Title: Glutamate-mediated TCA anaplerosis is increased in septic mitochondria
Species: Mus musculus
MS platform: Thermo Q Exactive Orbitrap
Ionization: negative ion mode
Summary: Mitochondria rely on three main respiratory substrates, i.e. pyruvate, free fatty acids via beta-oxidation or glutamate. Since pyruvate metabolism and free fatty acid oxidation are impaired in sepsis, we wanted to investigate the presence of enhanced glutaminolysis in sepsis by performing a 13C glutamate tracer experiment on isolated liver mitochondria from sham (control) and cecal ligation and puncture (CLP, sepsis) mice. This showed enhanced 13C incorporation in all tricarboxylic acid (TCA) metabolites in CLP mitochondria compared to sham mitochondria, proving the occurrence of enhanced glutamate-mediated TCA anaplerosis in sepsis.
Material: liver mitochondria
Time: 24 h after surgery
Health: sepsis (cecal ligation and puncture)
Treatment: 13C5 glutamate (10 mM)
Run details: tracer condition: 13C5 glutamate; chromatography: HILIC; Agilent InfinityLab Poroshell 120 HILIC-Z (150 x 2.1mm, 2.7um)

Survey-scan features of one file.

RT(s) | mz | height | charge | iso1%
711 | 126.905 | 3.7e6 | - | -
711 | 185.044 | 3.3e6 | - | -
713 | 116.929 | 3.3e6 | - | -
714 | 115.921 | 3.5e6 | - | -
714 | 117.056 | 2.8e6 | 1 | 6
714 | 127.015 | 1.6e6 | - | -
714 | 151.063 | 1.0e6 | - | -
714 | 130.944 | 7.8e5 | - | -
714 | 116.921 | 4.2e5 | - | -
715 | 199.059 | 4.6e5 | - | -
715 | 200.166 | 3.0e5 | - | -
716 | 212.076 | 3.9e6 | - | -
719 | 126.905 | 2.5e6 | - | -
720 | 151.063 | 7.8e5 | - | -
720 | 119.035 | 4.4e5 | - | -
721 | 344.183 | 2.5e5 | - | -
723 | 126.905 | 1.9e6 | - | -
727 | 101.025 | 1.8e6 | - | -
727 | 96.976 | 4.2e5 | - | -
727 | 98.972 | 3.5e5 | - | -
727 | 137.025 | 3.3e5 | - | -
727 | 94.981 | 3.1e5 | - | -
727 | 212.076 | 4.2e6 | - | -
728 | 218.104 | 1.7e6 | 1 | 11
730 | 115.921 | 3.2e6 | - | -
730 | 126.905 | 1.6e6 | - | -
730 | 119.035 | 4.7e5 | - | -
731 | 129.056 | 1.2e6 | 1 | 6
733 | 352.159 | 2.9e5 | 1 | 17
734 | 212.076 | 4.5e6 | - | -
734 | 151.063 | 6.3e5 | - | -
736 | 119.035 | 4.2e5 | - | -
737 | 116.929 | 3.7e6 | - | -
738 | 130.944 | 1.0e6 | - | -
738 | 114.934 | 2.3e5 | - | -
739 | 115.921 | 4.0e6 | - | -
739 | 119.035 | 3.8e5 | - | -
739 | 715.100 | 2.5e5 | 1 | 32
740 | 428.060 | 1.0e6 | 1 | 13
740 | 693.119 | 4.6e5 | 1 | 25
740 | 360.072 | 3.9e5 | 1 | 13
741 | 116.929 | 4.1e6 | - | -
741 | 300.194 | 6.0e5 | 1 | 16
741 | 113.926 | 2.2e5 | - | -
741 | 115.921 | 4.6e6 | 1 | 1
741 | 99.926 | 1.0e6 | - | -
741 | 100.934 | 9.6e5 | - | -
741 | 116.921 | 5.4e5 | - | -
744 | 212.076 | 4.9e6 | - | -
744 | 364.152 | 2.4e5 | 1 | 21
745 | 286.178 | 4.4e5 | 1 | 14
746 | 99.045 | 5.0e5 | - | -
747 | 218.140 | 1.3e6 | 1 | 12
747 | 119.035 | 4.1e5 | - | -
747 | 132.924 | 2.3e5 | - | -
749 | 98.949 | 3.5e5 | - | -
749 | 463.185 | 7.0e5 | 1 | 20
752 | 212.076 | 4.7e6 | - | -
754 | 146.025 | 7.1e5 | - | -
754 | 118.030 | 4.0e5 | - | -
754 | 150.056 | 3.4e5 | - | -
754 | 121.030 | 1.9e6 | - | -
754 | 94.030 | 1.4e6 | - | -
754 | 162.020 | 5.6e5 | 1 | 11
754 | 163.004 | 2.9e5 | - | -
754 | 122.061 | 2.6e5 | - | -
754 | 134.025 | 2.3e5 | - | -
759 | 233.061 | 6.2e5 | 1 | 10
759 | 151.063 | 5.2e5 | - | -
761 | 114.093 | 6.4e5 | - | -
761 | 119.035 | 3.4e5 | - | -
762 | 316.189 | 2.5e5 | 1 | 16
764 | 255.089 | 2.7e5 | 1 | 20
765 | 245.115 | 1.6e6 | 1 | 10
765 | 259.131 | 1.3e6 | 1 | 12
765 | 267.097 | 9.1e5 | 1 | 10
765 | 280.160 | 6.0e5 | 1 | 14
765 | 227.104 | 5.8e5 | 1 | 10
765 | 151.063 | 4.5e5 | - | -
765 | 130.088 | 4.4e5 | - | -
765 | 415.221 | 4.1e5 | 1 | 23
765 | 281.113 | 3.2e5 | 1 | 16
765 | 119.035 | 3.2e5 | - | -
766 | 212.076 | 5.2e6 | - | -
767 | 151.063 | 4.1e5 | - | -
770 | 115.921 | 1.5e6 | - | -
775 | 121.030 | 1.6e6 | - | -
775 | 115.921 | 1.5e6 | - | -
775 | 75.009 | 1.2e6 | - | -
775 | 119.035 | 3.8e5 | - | -
776 | 433.258 | 2.9e5 | - | -
776 | 158.119 | 8.7e5 | - | -
777 | 138.056 | 9.4e5 | 1 | 8
777 | 203.050 | 3.6e5 | - | -
780 | 173.082 | 4.3e5 | 1 | 8
780 | 115.004 | 2.8e5 | - | -
780 | 316.152 | 2.2e5 | - | -
781 | 164.047 | 1.1e6 | - | -
781 | 151.063 | 3.5e5 | - | -
784 | 330.204 | 6.2e5 | - | -
